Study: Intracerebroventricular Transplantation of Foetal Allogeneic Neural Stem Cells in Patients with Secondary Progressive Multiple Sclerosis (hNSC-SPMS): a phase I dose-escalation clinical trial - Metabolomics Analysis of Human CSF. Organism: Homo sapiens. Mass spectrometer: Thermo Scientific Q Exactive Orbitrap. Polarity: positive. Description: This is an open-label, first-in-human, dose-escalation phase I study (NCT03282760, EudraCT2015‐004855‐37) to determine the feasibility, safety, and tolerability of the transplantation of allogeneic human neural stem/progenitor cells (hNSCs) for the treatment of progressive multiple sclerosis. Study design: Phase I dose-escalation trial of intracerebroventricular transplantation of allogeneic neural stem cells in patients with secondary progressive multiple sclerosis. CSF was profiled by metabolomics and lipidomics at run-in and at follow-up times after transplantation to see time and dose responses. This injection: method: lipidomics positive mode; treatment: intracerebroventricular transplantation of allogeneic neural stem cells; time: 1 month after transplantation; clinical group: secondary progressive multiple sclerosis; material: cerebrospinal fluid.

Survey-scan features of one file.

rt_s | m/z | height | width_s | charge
204 | 221.1346 | 2.2e4 | 39 | -
205 | 642.6033 | 7.4e4 | 7 | -
205 | 607.5659 | 7.0e4 | 7 | -
205 | 341.3053 | 4.9e4 | 21 | -
205 | 738.5915 | 3.2e4 | 22 | -
205 | 344.1041 | 2.2e4 | 29 | -
205 | 271.2268 | 2.1e4 | 73 | -
205 | 381.2979 | 1.8e4 | 18 | -
205 | 217.0750 | 1.8e4 | 9 | -
206 | 647.4589 | 1.2e5 | 7 | 1
206 | 680.4807 | 3.2e4 | 7 | -
206 | 265.1435 | 3.1e4 | 60 | -
208 | 1054.2971 | 5.4e4 | 7 | -
208 | 1056.2973 | 5.0e4 | 5 | -
208 | 764.5744 | 2.6e4 | 7 | -
208 | 247.0889 | 2.0e4 | 16 | -
209 | 1128.3160 | 5.7e4 | 5 | 1
209 | 176.0233 | 2.1e4 | 10 | -
209 | 238.0612 | 1.9e4 | 42 | -
209 | 706.2106 | 1.7e4 | 5 | -
210 | 660.6142 | 1.2e5 | 20 | 1
210 | 266.1198 | 3.7e4 | 40 | -
210 | 203.0628 | 3.6e4 | 39 | -
210 | 424.2175 | 2.5e4 | 64 | -
210 | 531.2724 | 2.4e4 | 56 | -
211 | 433.0048 | 6.7e4 | 57 | -
211 | 1203.3360 | 5.2e4 | 5 | 1
211 | 363.1567 | 4.7e4 | 60 | -
211 | 562.9295 | 3.4e4 | 42 | -
211 | 694.9875 | 2.9e4 | 47 | -
211 | 156.0422 | 2.6e4 | 27 | -
211 | 259.0967 | 2.5e4 | 48 | -
211 | 202.0676 | 2.1e4 | 76 | -
213 | 268.9985 | 2.1e5 | 57 | -
213 | 284.9725 | 1.8e5 | 52 | -
213 | 381.1673 | 1.7e5 | 63 | 1
213 | 448.9786 | 8.2e4 | 63 | -
213 | 727.6817 | 7.6e4 | 21 | 1
213 | 530.9820 | 7.3e4 | 59 | -
213 | 515.0080 | 5.5e4 | 67 | -
213 | 202.9694 | 5.4e4 | 51 | -
213 | 1278.3540 | 3.6e4 | 5 | -
213 | 366.9757 | 3.5e4 | 100 | -
213 | 218.9434 | 3.4e4 | 51 | -
213 | 136.9402 | 2.9e4 | 44 | -
213 | 597.0109 | 2.9e4 | 66 | -
213 | 382.9495 | 2.4e4 | 85 | -
213 | 351.0016 | 2.3e4 | 52 | -
213 | 183.1130 | 1.9e4 | 77 | -
214 | 399.1779 | 3.1e5 | 78 | -
214 | 300.9464 | 8.1e4 | 52 | -
214 | 546.9559 | 5.8e4 | 46 | -
214 | 442.2284 | 5.3e4 | 68 | -
214 | 685.6360 | 2.8e4 | 17 | -
214 | 316.9205 | 2.6e4 | 40 | -
215 | 674.6296 | 4.5e4 | 18 | 1
215 | 628.9588 | 3.1e4 | 99 | -
215 | 239.0757 | 2.9e4 | 29 | -
215 | 699.6501 | 2.8e4 | 14 | -
215 | 160.1333 | 2.1e4 | 72 | -
217 | 483.2720 | 7.9e4 | 91 | -
217 | 768.7072 | 6.7e4 | 9 | -
217 | 239.1009 | 2.3e4 | 26 | -
217 | 249.2538 | 1.8e4 | 13 | -
218 | 769.6740 | 1.3e5 | 16 | 1
218 | 400.1812 | 7.6e4 | 60 | -
218 | 804.7108 | 5.3e4 | 17 | 1
218 | 782.7229 | 5.2e4 | 8 | -
218 | 964.7384 | 3.6e4 | 7 | -
218 | 480.9266 | 2.7e4 | 50 | -
218 | 453.2249 | 2.5e4 | 53 | -
218 | 218.1752 | 1.9e4 | 61 | -
218 | 279.2319 | 1.8e4 | 14 | -
218 | 367.3766 | 1.7e4 | 39 | -
219 | 489.2251 | 1.1e5 | 60 | 1
219 | 796.7386 | 1.0e5 | 7 | 1
219 | 822.7541 | 5.0e4 | 5 | -
219 | 313.1435 | 2.8e4 | 129 | -
219 | 493.4084 | 1.8e4 | 17 | -
219 | 288.2534 | 1.8e4 | 65 | -
219 | 283.0305 | 1.7e4 | 8 | -
219 | 633.1916 | 1.5e4 | 18 | -
221 | 810.7544 | 7.4e4 | 7 | 1
221 | 471.2145 | 4.1e4 | 82 | -
221 | 473.2898 | 2.5e4 | 73 | -
221 | 551.5034 | 1.8e4 | 12 | -
221 | 594.1582 | 1.5e4 | 30 | -
221 | 342.3369 | 1.5e4 | 25 | -
222 | 824.7697 | 1.0e5 | 7 | 1
222 | 902.8161 | 4.5e4 | 8 | 1
222 | 838.7855 | 4.5e4 | 5 | -
222 | 876.8005 | 4.0e4 | 10 | -
222 | 850.7849 | 3.7e4 | 5 | -
222 | 559.4939 | 2.9e4 | 56 | -
222 | 391.0913 | 1.5e4 | 30 | -
222 | 522.1371 | 1.4e4 | 9 | -
223 | 441.2250 | 1.9e5 | 74 | -
223 | 968.7698 | 6.0e4 | 7 | 1
223 | 464.9527 | 6.0e4 | 55 | -
223 | 852.8002 | 5.9e4 | 5 | -
223 | 261.1485 | 2.6e4 | 96 | -
223 | 258.2704 | 1.7e4 | 42 | -
225 | 142.1228 | 2.4e4 | 66 | -
225 | 357.1403 | 1.6e4 | 16 | -
226 | 937.8610 | 9.9e4 | 17 | -
226 | 170.1733 | 3.2e4 | 83 | -
226 | 880.8317 | 2.4e4 | 9 | -
226 | 223.1441 | 1.7e4 | 26 | -
226 | 322.3187 | 1.3e4 | 20 | -
227 | 972.8991 | 6.8e4 | 16 | 1
227 | 312.3261 | 2.8e4 | 83 | -
227 | 311.3138 | 2.0e4 | 50 | -
227 | 523.1884 | 1.8e4 | 30 | -
227 | 286.3017 | 1.5e4 | 30 | -
227 | 155.1179 | 1.5e4 | 27 | -
227 | 208.1334 | 1.4e4 | 21 | -
228 | 480.3229 | 3.4e4 | 86 | -
230 | 938.8640 | 6.7e4 | 18 | 1
230 | 202.1802 | 3.1e4 | 57 | -
230 | 1117.9989 | 2.4e4 | 12 | -
230 | 401.1960 | 1.8e4 | 60 | -
230 | 199.1442 | 1.6e4 | 20 | -
230 | 614.5721 | 1.3e4 | 10 | -
231 | 528.3225 | 1.9e4 | 26 | -
231 | 503.1076 | 1.6e4 | 22 | -
231 | 1285.1854 | 1.4e4 | 12 | -
231 | 136.0838 | 1.3e4 | 25 | -
232 | 174.1490 | 2.4e4 | 36 | -
232 | 387.1804 | 2.3e4 | 73 | -
232 | 302.3054 | 2.0e4 | 61 | -
232 | 144.1384 | 2.0e4 | 25 | -
232 | 437.2272 | 1.7e4 | 12 | -
232 | 470.2539 | 1.6e4 | 21 | -
234 | 526.2816 | 3.0e4 | 70 | -
234 | 340.3578 | 1.8e4 | 42 | -
234 | 556.4421 | 1.5e4 | 8 | -
236 | 432.2468 | 2.5e4 | 70 | -
236 | 198.1489 | 1.4e4 | 23 | -
236 | 288.0660 | 1.3e4 | 10 | -
236 | 449.1486 | 1.2e4 | 10 | -
238 | 156.1578 | 3.8e4 | 93 | -
240 | 431.2431 | 1.2e5 | 89 | -
240 | 344.3525 | 1.8e4 | 30 | -
240 | 1286.1875 | 1.4e4 | 7 | -
240 | 379.2026 | 1.2e4 | 12 | -
241 | 703.4072 | 1.4e4 | 18 | -
241 | 546.4002 | 1.4e4 | 12 | -
241 | 497.1536 | 1.4e4 | 8 | -
241 | 225.2090 | 1.3e4 | 14 | -
241 | 214.1437 | 1.1e4 | 10 | -
243 | 205.0038 | 4.3e4 | 83 | -
243 | 401.2323 | 3.1e4 | 86 | -
243 | 212.1283 | 1.3e4 | 21 | -
244 | 316.3212 | 4.1e4 | 50 | -
244 | 721.4139 | 1.9e4 | 68 | -
244 | 710.9622 | 1.4e4 | 12 | -
245 | 248.0348 | 2.7e4 | 70 | -
245 | 136.1122 | 1.3e4 | 17 | -
247 | 478.1918 | 1.7e4 | 20 | -
248 | 257.2668 | 2.0e5 | 89 | -
248 | 285.2982 | 1.5e5 | 86 | -
248 | 525.1891 | 3.1e4 | 55 | -
248 | 457.1989 | 1.7e4 | 23 | -
248 | 447.0998 | 1.5e4 | 7 | -
248 | 240.2324 | 1.5e4 | 20 | -
249 | 414.1853 | 1.7e4 | 31 | -
249 | 479.2851 | 1.6e4 | 29 | -
249 | 300.0793 | 1.6e4 | 14 | -
249 | 227.2007 | 1.5e4 | 21 | -
251 | 661.3578 | 2.9e4 | 72 | -
251 | 454.2363 | 1.8e4 | 46 | -
251 | 279.2319 | 1.5e4 | 17 | -
252 | 448.2695 | 9.5e4 | 85 | -
252 | 378.1995 | 8.5e4 | 87 | -
252 | 412.1886 | 5.5e4 | 66 | -
252 | 394.1798 | 4.9e4 | 89 | -
253 | 201.0721 | 3.2e4 | 48 | -
254 | 575.3199 | 2.6e4 | 76 | -
254 | 227.0833 | 2.2e4 | 74 | -
256 | 449.2733 | 2.8e4 | 74 | -
256 | 498.2489 | 1.5e4 | 12 | -
257 | 161.0960 | 3.2e4 | 94 | -
257 | 419.2067 | 1.9e4 | 38 | -
257 | 248.0509 | 1.9e4 | 65 | -
257 | 528.3227 | 1.9e4 | 33 | -
257 | 452.3948 | 1.8e4 | 59 | -
258 | 225.1962 | 6.0e4 | 113 | -
258 | 477.1891 | 4.3e4 | 65 | -
258 | 342.1783 | 2.0e4 | 61 | -
260 | 435.1423 | 9.1e4 | 61 | 1
260 | 378.2180 | 7.0e4 | 85 | -
260 | 203.0933 | 4.0e4 | 44 | -
260 | 198.1854 | 2.1e4 | 77 | -
260 | 344.1042 | 1.8e4 | 25 | -
260 | 203.0767 | 1.5e4 | 7 | -
261 | 461.2899 | 1.3e5 | 91 | -
261 | 345.0995 | 6.4e4 | 40 | -
261 | 220.1031 | 6.3e4 | 56 | -
261 | 493.2587 | 2.8e4 | 76 | -
261 | 467.2435 | 2.5e4 | 68 | -
261 | 316.9205 | 2.2e4 | 29 | -
261 | 297.2427 | 1.7e4 | 18 | -
261 | 347.0962 | 1.6e4 | 9 | -
261 | 519.3431 | 1.5e4 | 10 | -
261 | 285.0664 | 1.5e4 | 13 | -
262 | 262.1501 | 2.8e5 | 52 | -
262 | 441.1758 | 6.1e4 | 48 | 1
262 | 486.2759 | 5.3e4 | 82 | -
262 | 252.1674 | 4.7e4 | 90 | -
262 | 538.3167 | 3.0e4 | 83 | -
262 | 257.1683 | 2.9e4 | 134 | -
262 | 549.2350 | 2.6e4 | 53 | -
262 | 205.0672 | 2.6e4 | 43 | -
262 | 552.2086 | 2.6e4 | 64 | -
262 | 176.0232 | 2.0e4 | 44 | -
262 | 351.0017 | 1.7e4 | 17 | -
262 | 575.1053 | 1.6e4 | 9 | -
262 | 208.1335 | 1.6e4 | 9 | -
264 | 480.9266 | 2.3e4 | 25 | -
264 | 468.3898 | 2.3e4 | 87 | -
264 | 379.1305 | 2.2e4 | 60 | -
264 | 244.1146 | 2.0e4 | 34 | -
264 | 531.2726 | 1.6e4 | 16 | -
265 | 243.1191 | 5.8e4 | 53 | -
265 | 264.1476 | 5.6e4 | 51 | -
265 | 397.1419 | 2.8e4 | 83 | -
265 | 750.5580 | 2.2e4 | 35 | -
265 | 219.0541 | 1.6e4 | 13 | -
266 | 220.1395 | 2.4e4 | 46 | -
266 | 265.1749 | 1.7e4 | 13 | -
266 | 181.1700 | 1.6e4 | 7 | -
266 | 439.1884 | 1.6e4 | 13 | -
268 | 198.2047 | 1.2e5 | 98 | -
268 | 141.1387 | 1.1e5 | 91 | -
268 | 263.1521 | 5.4e4 | 43 | -
268 | 702.3997 | 3.6e4 | 85 | -
268 | 238.1055 | 2.5e4 | 46 | -
269 | 173.0962 | 4.5e4 | 90 | -
269 | 437.2373 | 3.8e4 | 68 | -
269 | 502.2356 | 3.7e4 | 94 | -
269 | 479.1858 | 2.0e4 | 57 | -
269 | 360.0438 | 2.0e4 | 20 | -
269 | 131.1626 | 1.7e4 | 13 | -
269 | 203.0961 | 1.6e4 | 9 | -
270 | 430.2590 | 4.0e4 | 99 | -
270 | 463.1630 | 3.6e4 | 65 | -
270 | 230.2480 | 3.6e4 | 142 | -
270 | 526.4317 | 2.9e4 | 130 | -
270 | 417.1307 | 2.4e4 | 55 | -
270 | 231.0684 | 1.9e4 | 25 | -
271 | 479.3200 | 1.8e5 | 90 | -
271 | 184.1891 | 8.5e4 | 89 | -
271 | 527.3200 | 7.6e4 | 89 | -
271 | 504.2080 | 4.5e4 | 82 | -
271 | 343.2954 | 1.8e4 | 48 | -
271 | 430.2438 | 1.6e4 | 16 | -
273 | 274.2741 | 6.7e4 | 107 | -
273 | 184.1698 | 4.5e4 | 99 | -
273 | 193.0066 | 4.1e4 | 33 | -
273 | 158.1541 | 2.1e4 | 74 | -
273 | 461.1831 | 1.9e4 | 47 | -
273 | 457.1992 | 1.9e4 | 17 | -
274 | 341.1749 | 7.9e4 | 89 | -
274 | 501.2334 | 4.5e4 | 50 | -
274 | 204.1165 | 3.3e4 | 36 | -
274 | 444.1506 | 2.6e4 | 51 | -
274 | 186.1126 | 2.0e4 | 7 | -
274 | 279.2320 | 1.6e4 | 21 | -
274 | 206.0624 | 1.6e4 | 39 | -
274 | 229.0017 | 1.6e4 | 16 | -
275 | 520.1856 | 2.1e4 | 56 | -
275 | 241.1733 | 2.0e4 | 69 | -
277 | 526.3166 | 2.1e5 | 89 | -
277 | 642.3426 | 6.7e4 | 86 | -
277 | 462.2937 | 4.2e4 | 89 | -
277 | 170.1541 | 4.1e4 | 98 | -
277 | 383.2218 | 2.6e4 | 80 | -
277 | 284.1858 | 2.2e4 | 68 | -
277 | 221.1347 | 2.1e4 | 39 | -
277 | 218.0104 | 1.9e4 | 42 | -
277 | 424.3636 | 1.8e4 | 68 | -
277 | 762.4575 | 1.7e4 | 16 | -
278 | 169.1700 | 2.7e5 | 91 | -
278 | 574.3166 | 6.3e4 | 82 | -
278 | 413.2324 | 3.6e4 | 95 | -
278 | 490.3165 | 3.5e4 | 93 | -
278 | 450.2489 | 2.8e4 | 74 | -
278 | 220.1697 | 1.8e4 | 60 | -
278 | 210.1489 | 1.7e4 | 64 | -
278 | 206.1752 | 1.5e4 | 9 | -
279 | 660.3530 | 6.3e4 | 77 | -
279 | 204.0198 | 4.2e4 | 73 | -
279 | 290.2690 | 4.2e4 | 111 | -
279 | 156.1384 | 2.1e4 | 80 | -
279 | 575.1052 | 1.5e4 | 9 | -
279 | 210.1017 | 1.5e4 | 12 | -
281 | 155.1543 | 3.1e5 | 91 | -
281 | 251.1642 | 2.8e5 | 96 | -
281 | 135.0805 | 1.3e5 | 90 | -
281 | 299.1642 | 6.4e4 | 82 | -
281 | 288.0661 | 2.1e4 | 36 | -
281 | 399.3469 | 1.9e4 | 17 | -
281 | 359.1858 | 1.9e4 | 12 | -
282 | 485.2730 | 2.8e5 | 82 | -
282 | 437.2730 | 2.7e5 | 89 | 1
282 | 419.2621 | 2.0e5 | 94 | 1
282 | 418.2225 | 1.8e5 | 90 | 1
282 | 436.2337 | 1.6e5 | 82 | -
282 | 130.1592 | 1.4e5 | 102 | -
282 | 420.2463 | 1.0e5 | 85 | -
282 | 167.1544 | 9.1e4 | 163 | -
282 | 271.0507 | 5.8e4 | 66 | -
282 | 678.3637 | 4.2e4 | 86 | -
282 | 720.4101 | 4.0e4 | 78 | -
282 | 212.0374 | 3.2e4 | 36 | -
282 | 734.3896 | 2.2e4 | 68 | -
282 | 240.2324 | 1.7e4 | 9 | -
283 | 247.0508 | 2.3e5 | 73 | -
283 | 462.1611 | 1.1e5 | 55 | -
283 | 290.0817 | 9.8e4 | 65 | -
283 | 228.0197 | 5.8e4 | 81 | -
283 | 437.1388 | 4.9e4 | 55 | -
283 | 643.3463 | 3.4e4 | 70 | -
283 | 460.1280 | 2.5e4 | 44 | -
283 | 570.4578 | 2.4e4 | 80 | -
283 | 512.4159 | 2.4e4 | 68 | -
283 | 415.1522 | 2.3e4 | 89 | -
283 | 399.1655 | 2.0e4 | 40 | -
284 | 459.1866 | 1.6e5 | 47 | 1
284 | 209.2013 | 5.3e4 | 149 | -
284 | 278.1277 | 4.7e4 | 43 | -
284 | 451.1197 | 3.3e4 | 43 | -
284 | 457.1530 | 3.0e4 | 50 | -
284 | 550.6288 | 2.4e4 | 51 | -
284 | 721.5069 | 2.3e4 | 18 | -
284 | 519.3436 | 2.2e4 | 22 | -
286 | 221.1235 | 2.2e5 | 46 | 1
286 | 177.0437 | 2.1e5 | 7 | -
286 | 260.1536 | 1.8e5 | 7 | -
286 | 301.0448 | 1.7e5 | 5 | -
286 | 218.0701 | 1.7e5 | 35 | -
286 | 237.1376 | 1.5e5 | 8 | -
286 | 175.0644 | 1.5e5 | 7 | -
286 | 342.0715 | 1.4e5 | 5 | -
286 | 235.1220 | 1.4e5 | 8 | -
286 | 217.1114 | 1.2e5 | 5 | -
286 | 146.1541 | 1.1e5 | 51 | -
286 | 277.1689 | 1.0e5 | 5 | -
286 | 303.0779 | 1.0e5 | 5 | -
286 | 319.0555 | 9.2e4 | 5 | -
286 | 247.1140 | 9.1e4 | 34 | -
286 | 249.2539 | 9.1e4 | 9 | -
286 | 216.0910 | 8.3e4 | 7 | -
286 | 475.1644 | 8.1e4 | 33 | -
286 | 237.1011 | 7.5e4 | 12 | -
286 | 241.1228 | 6.8e4 | 7 | -
286 | 235.2382 | 6.4e4 | 9 | -
286 | 473.2650 | 5.7e4 | 42 | -
286 | 199.0391 | 5.4e4 | 33 | -
286 | 256.1843 | 4.9e4 | 39 | -
286 | 266.1450 | 4.9e4 | 35 | -
286 | 321.0798 | 4.9e4 | 4 | -
286 | 364.0767 | 4.6e4 | 4 | -
286 | 239.1261 | 4.6e4 | 8 | -
286 | 236.0727 | 4.1e4 | 8 | -
286 | 282.1225 | 4.1e4 | 8 | -
286 | 348.0991 | 3.4e4 | 35 | -
286 | 323.0771 | 3.4e4 | 7 | -
286 | 187.0565 | 2.8e4 | 10 | -
286 | 224.0979 | 1.9e4 | 43 | -
287 | 181.0286 | 2.9e5 | 5 | -
287 | 178.0501 | 2.3e5 | 7 | -
287 | 218.1067 | 2.1e5 | 7 | -
287 | 165.0512 | 2.1e5 | 5 | -
287 | 220.0280 | 2.1e5 | 7 | -
287 | 225.1086 | 2.1e5 | 7 | -
287 | 185.0827 | 1.8e5 | 7 | -
287 | 161.0145 | 1.8e5 | 7 | -
287 | 241.0862 | 1.7e5 | 7 | -
287 | 140.9859 | 1.7e5 | 8 | -
287 | 159.0329 | 1.6e5 | 7 | -
287 | 161.0661 | 1.5e5 | 7 | -
287 | 140.0020 | 1.4e5 | 7 | -
287 | 326.0939 | 1.4e5 | 5 | -
287 | 177.0800 | 1.2e5 | 7 | -
287 | 379.0752 | 1.1e5 | 5 | -
287 | 241.0362 | 1.1e5 | 5 | -
287 | 319.0175 | 1.1e5 | 4 | -
287 | 305.1101 | 1.1e5 | 4 | -
287 | 158.0491 | 1.1e5 | 7 | -
287 | 279.1845 | 1.1e5 | 5 | -
287 | 143.0552 | 1.1e5 | 7 | -
287 | 180.0455 | 1.0e5 | 7 | -
287 | 160.0169 | 1.0e5 | 7 | -
287 | 216.0533 | 9.9e4 | 7 | -
287 | 360.0441 | 9.9e4 | 5 | -
287 | 261.1551 | 9.4e4 | 7 | -
287 | 279.1119 | 9.0e4 | 7 | -
287 | 260.0809 | 8.9e4 | 7 | -
287 | 158.9726 | 8.8e4 | 7 | -
